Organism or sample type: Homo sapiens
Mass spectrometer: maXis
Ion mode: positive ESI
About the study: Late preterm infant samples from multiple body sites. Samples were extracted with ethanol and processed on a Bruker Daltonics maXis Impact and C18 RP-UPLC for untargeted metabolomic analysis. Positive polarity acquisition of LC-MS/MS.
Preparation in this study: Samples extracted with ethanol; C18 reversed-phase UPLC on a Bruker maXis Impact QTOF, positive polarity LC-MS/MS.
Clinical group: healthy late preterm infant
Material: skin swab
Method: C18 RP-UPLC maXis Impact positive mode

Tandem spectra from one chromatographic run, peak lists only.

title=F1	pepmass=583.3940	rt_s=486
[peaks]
[337.107, 27]
[365.142, 25]
[558.019, 44]
[580.382, 30]
[581.291, 31]
[581.367, 30]
[583.395, 999]
$$$$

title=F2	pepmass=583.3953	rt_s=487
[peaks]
[267.157, 35]
[337.105, 17]
[365.139, 15]
[558.018, 57]
[580.379, 28]
[580.887, 20]
[583.396, 999]
$$$$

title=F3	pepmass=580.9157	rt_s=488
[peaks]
[117.094, 415]
[337.103, 603]
[577.876, 754]
[579.353, 999]
$$$$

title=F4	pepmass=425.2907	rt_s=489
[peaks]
[152.991, 63]
[162.980, 67]
[180.991, 208]
[199.001, 56]
[425.289, 999]
$$$$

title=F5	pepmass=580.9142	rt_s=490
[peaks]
[152.996, 47]
[162.980, 62]
[180.989, 421]
[181.997, 37]
[198.999, 129]
[216.993, 76]
[219.003, 54]
[235.002, 282]
[237.052, 54]
[244.986, 177]
[262.995, 999]
[264.000, 63]
[319.060, 149]
[337.070, 40]
[375.121, 65]
[393.131, 56]
[449.193, 100]
[579.355, 69]
$$$$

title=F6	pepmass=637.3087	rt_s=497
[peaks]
[147.117, 83]
[239.047, 41]
[295.111, 24]
[337.024, 321]
[338.027, 42]
[393.088, 395]
[394.091, 73]
[469.120, 64]
[525.184, 330]
[526.187, 110]
[581.245, 999]
[582.251, 349]
[583.253, 58]
[637.308, 353]
$$$$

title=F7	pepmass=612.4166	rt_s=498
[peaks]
[337.105, 44]
[608.878, 26]
[609.325, 53]
[609.393, 59]
[610.416, 22]
[612.415, 999]
$$$$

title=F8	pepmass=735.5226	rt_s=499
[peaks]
[421.234, 48]
[732.449, 73]
[733.486, 54]
[735.522, 999]
$$$$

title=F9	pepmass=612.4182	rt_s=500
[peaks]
[209.057, 24]
[259.034, 13]
[269.141, 17]
[275.027, 18]
[283.267, 19]
[317.170, 13]
[337.103, 17]
[417.238, 15]
[609.332, 46]
[609.407, 25]
[610.343, 14]
[610.409, 14]
[612.416, 999]
$$$$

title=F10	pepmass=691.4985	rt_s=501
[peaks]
[637.312, 56]
[688.444, 89]
[689.367, 151]
[689.484, 41]
[691.502, 999]
$$$$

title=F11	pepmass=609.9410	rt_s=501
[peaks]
[175.131, 225]
[209.057, 156]
[265.119, 161]
[331.208, 157]
[401.288, 137]
[417.233, 161]
[607.422, 220]
[608.375, 999]
$$$$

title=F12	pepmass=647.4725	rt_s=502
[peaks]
[337.105, 999]
[338.108, 118]
[647.471, 297]
$$$$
